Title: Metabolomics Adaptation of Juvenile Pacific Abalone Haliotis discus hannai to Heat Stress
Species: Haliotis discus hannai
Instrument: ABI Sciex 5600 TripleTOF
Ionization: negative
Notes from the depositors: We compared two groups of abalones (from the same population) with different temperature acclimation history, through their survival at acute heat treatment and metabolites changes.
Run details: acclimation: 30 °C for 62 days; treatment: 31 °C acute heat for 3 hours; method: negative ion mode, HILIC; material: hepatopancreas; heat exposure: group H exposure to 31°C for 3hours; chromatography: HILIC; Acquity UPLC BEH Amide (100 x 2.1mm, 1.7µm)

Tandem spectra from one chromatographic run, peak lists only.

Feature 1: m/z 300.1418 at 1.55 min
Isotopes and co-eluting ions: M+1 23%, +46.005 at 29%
strong (>30%): 42.0005 46.9960 80.9644 122.9745
medium (5-30%): 58.0310 61.9887 79.9585 83.0143 94.9830 96.9530 99.0061 106.9740 123.9833 135.9739 138.9759 153.9807 163.0151 165.0922 180.1192 180.9746 198.9912 208.1335

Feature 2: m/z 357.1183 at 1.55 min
strong (>30%): 79.9560
medium (5-30%): 59.0136 80.9682 96.9585 122.9745 127.0534 129.0906 136.0099 163.0761 210.9856 223.1357 233.1647 235.1344 243.0393 255.2135 277.1435 295.1894 353.2148
weak (<5%): 85.0289 99.0131 113.0969 124.0052

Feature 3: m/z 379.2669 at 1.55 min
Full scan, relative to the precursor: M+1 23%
strong (>30%): 122.9699 181.1183 223.1357 283.2643 319.0415 351.0735 352.1380
medium (5-30%): 79.9598 80.9644 137.0938 149.0955 152.9952 177.0226 179.1398 193.1237 195.1365 205.1196 211.1306 234.1249 247.0231 249.0437 291.0512

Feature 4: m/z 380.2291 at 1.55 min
strong (>30%): 122.9761 124.0037 223.1315 224.1361
medium (5-30%): 79.9572 80.9606 94.9803 125.0198 136.0066 142.0661 151.9974 152.9952 180.1532 181.1221 195.1385 205.0049 211.1347 233.1497 283.2643 284.2632 351.0761 352.0616

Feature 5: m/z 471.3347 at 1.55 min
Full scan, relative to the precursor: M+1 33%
strong (>30%): 427.3221
medium (5-30%): 69.0349 79.9560 122.9777 124.0115 380.2101 383.3293 399.3244 409.3132
weak (<5%): 81.9499 87.0140 96.9613 225.9977 275.1282 278.2277 307.0009 314.1556 324.0334 325.1779 380.0594 444.1920 453.1517

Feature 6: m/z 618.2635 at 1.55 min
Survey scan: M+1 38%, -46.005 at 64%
strong (>30%): 61.9865 533.2620 555.2429
medium (5-30%): 122.9761 140.9827 163.0097 165.0128 260.0676 308.9763 383.0543 399.3104 409.2990 427.3134 471.3121 484.1201 489.2571 498.1562 506.0410 542.1516 549.2325 556.2335 574.2311

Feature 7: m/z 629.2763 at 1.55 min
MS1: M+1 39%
strong (>30%): 533.2556
medium (5-30%): 489.2664
weak (<5%): 474.2302

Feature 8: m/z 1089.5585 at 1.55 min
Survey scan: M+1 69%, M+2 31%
strong (>30%): 533.2523 555.2396
medium (5-30%): 474.2363 489.2571
weak (<5%): 163.0151 295.0953 381.0326 403.1555 421.0443 460.2090 461.2075 489.9288 490.8624 505.3142 507.0373 507.9269 513.2521 524.8773 553.2149 556.2302 557.2017 629.2310

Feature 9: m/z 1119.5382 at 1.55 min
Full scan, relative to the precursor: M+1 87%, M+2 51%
strong (>30%): 585.2209
weak (<5%): 509.1977 555.2429 1089.4707

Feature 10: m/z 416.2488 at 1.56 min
strong (>30%): 61.9865
medium (5-30%): 59.0104 79.9547 93.0712 100.9325 107.0918 113.0162 122.9777 169.0410 173.1364 180.0325 193.1217 224.1361 242.1134 243.1028 245.1316 252.0667 255.1753 341.9960 352.2013 356.0199 372.1370

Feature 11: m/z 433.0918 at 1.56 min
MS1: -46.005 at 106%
strong (>30%): 59.0136 61.9887 122.9699 124.0052 136.0116 163.0151
medium (5-30%): 79.9560 80.9657 85.0276 89.0259 94.9816 140.9861 151.9991 152.9917 166.0180 172.0471 206.0162 235.1301 239.0966 256.9924 305.0833 323.1057

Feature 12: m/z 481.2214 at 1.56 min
strong (>30%): 61.9865 79.9572 96.9530 122.9730 136.0083 149.0491 152.9952 153.9789 163.0169 166.0144 251.0771 255.2404 258.0478 307.0674 309.0628 333.1991 357.0840 386.2127 409.2990 419.2555 421.2260 433.0787

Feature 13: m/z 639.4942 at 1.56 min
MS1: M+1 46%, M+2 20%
strong (>30%): 122.9792 163.0169 539.3641 555.2396 577.2119 603.2913 621.4506
medium (5-30%): 124.9727 136.0066 164.0196 165.0128 206.0081 220.9851 241.1697 255.2314 374.1512 397.2658 460.2181 487.2387 533.2393 573.2617 579.2191

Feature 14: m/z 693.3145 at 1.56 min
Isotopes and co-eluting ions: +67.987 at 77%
strong (>30%): 79.9572 122.9745 159.0225 161.0278 163.0151 533.2620 534.2556 535.2564 639.4492 649.3450 675.2820
medium (5-30%): 78.9164 83.0092 126.9995 136.0066 165.0056 227.1632 295.0977 316.9565 339.1951 420.1624 489.2696

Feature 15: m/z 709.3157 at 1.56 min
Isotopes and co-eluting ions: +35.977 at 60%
strong (>30%): 122.9745 175.0164 487.2449 533.2556
medium (5-30%): 79.9598 153.9876 163.0151 226.0315 257.0216 308.9788 354.2138 387.1163 435.0960 472.2369 489.2664 531.2422 545.2745 557.3211 573.1540 599.2114 607.1737 677.2444

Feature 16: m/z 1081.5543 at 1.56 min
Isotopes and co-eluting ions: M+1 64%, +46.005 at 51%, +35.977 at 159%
strong (>30%): 533.2588 547.2320
medium (5-30%): 122.9730 126.9045 175.0127 185.1174 260.9999 268.9397 313.2198 322.1112 337.2231 404.1353 426.0013 471.3121 475.2621 485.2400 487.2356 492.2457 531.1774 546.2232 549.2260 709.1920

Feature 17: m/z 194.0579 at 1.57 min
strong (>30%): 79.9574 80.9645 106.9800
medium (5-30%): 41.9988 86.0663 124.0070 137.0512
weak (<5%): 81.9399 122.0477 128.0789 130.0891 149.0322 150.0272 152.0046

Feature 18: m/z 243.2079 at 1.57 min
strong (>30%): 96.9601
medium (5-30%): 59.0159 79.9586 80.9633 138.9695 225.0041
weak (<5%): 87.0076 153.0911 197.1857

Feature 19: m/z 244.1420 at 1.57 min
strong (>30%): 41.9997 61.9899 73.0392 78.9215 79.9586 80.9696 81.9615 96.9601 108.0437 119.9762 138.0549 138.9712 154.0995 155.0815 198.1974
medium (5-30%): 65.0122 83.0221 87.0574 95.0133 97.9631 127.0013 136.0380

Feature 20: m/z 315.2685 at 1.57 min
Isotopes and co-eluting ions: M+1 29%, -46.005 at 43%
strong (>30%): 80.9633 122.9763 255.2341 297.2482 313.2427
medium (5-30%): 41.9970 59.0137 74.9905 79.9574 89.0194 91.0180 93.0212 94.9777 100.0241 101.0640 113.0344 121.9918 124.0054 124.9744 135.0482 171.1031 223.0333

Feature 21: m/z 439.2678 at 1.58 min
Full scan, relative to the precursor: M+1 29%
strong (>30%): 199.1482 358.9725
medium (5-30%): 79.9561 117.0435 122.9763 123.9992 133.0988 138.0698 163.0190 177.0920 195.0995 224.1785 241.1614 272.0070 284.0860 284.9987 303.0670 324.0643 377.2380 395.1629 399.1454 421.3133

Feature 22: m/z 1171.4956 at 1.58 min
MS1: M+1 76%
strong (>30%): 585.2083
medium (5-30%): 439.1190

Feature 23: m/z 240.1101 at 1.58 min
strong (>30%): 61.9877
medium (5-30%): 41.9997 74.9929 75.9966 79.9536 109.0378 111.0323 124.0086 126.0056 129.1004 150.0134 153.9966 160.0470 224.0271
weak (<5%): 44.9995 59.0148 67.0194 78.9852 80.9645 81.9526 91.0193 95.9815

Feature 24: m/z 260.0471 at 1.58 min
strong (>30%): 124.0086 150.0169 233.0556
medium (5-30%): 59.0148 61.9700 79.9586 80.9683 94.9777 96.0434 96.9476 106.9800 108.0437 111.9344 116.0453 122.9763 137.0397 152.1033 154.0018 162.0193 177.9965 189.0369 191.0225

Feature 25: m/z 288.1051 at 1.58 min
strong (>30%): 61.9888
medium (5-30%): 79.9574 80.9178 92.0277 94.9777 106.9785 116.9265 122.9763 123.9773 124.9729 136.0003 137.0166 140.9813 163.0154 164.0145 180.0667 190.0178 206.0145 208.1339 226.0234 226.1629 228.2048

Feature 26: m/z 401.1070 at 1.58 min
strong (>30%): 121.0283 124.0070 236.9939 269.0807 313.0661
medium (5-30%): 59.0202 61.9888 64.9680 77.0390 79.9637 96.9615 106.9800 122.9747 136.0118 140.9897 144.0716 150.0307 163.0190 169.0614 176.0053 225.0526 309.1721

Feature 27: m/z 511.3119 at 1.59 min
strong (>30%): 122.9763 275.2032 451.3325
medium (5-30%): 59.0148 79.9549 89.0167 91.0555 124.0054 124.9697 140.9880 154.0210 158.9962 163.0172 179.0592 201.0386 220.9729 253.1034 255.2431 277.0457 281.0552 301.2106 303.2359

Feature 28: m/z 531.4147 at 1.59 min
strong (>30%): 472.2255 487.2488
weak (<5%): 253.0900

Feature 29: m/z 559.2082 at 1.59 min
strong (>30%): 472.2255 487.2488 559.2080
medium (5-30%): 59.0169 79.9536 80.9683 122.9841 124.0117 163.0279 253.1057 260.0454 269.9413 303.1869 366.1732 369.1642 395.0345 411.1440 471.2152 472.3690 477.2348 499.1769 531.2269

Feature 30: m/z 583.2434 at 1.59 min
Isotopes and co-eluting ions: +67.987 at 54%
strong (>30%): 122.9747 503.2417 547.2362
medium (5-30%): 124.0070 152.9903 163.0226 203.9984 207.9453 226.0171 301.2203 382.1533 459.1733 471.3129 482.1285 496.2424 502.9391 505.2487 507.1584 515.1968 519.1885 522.2414 525.1969
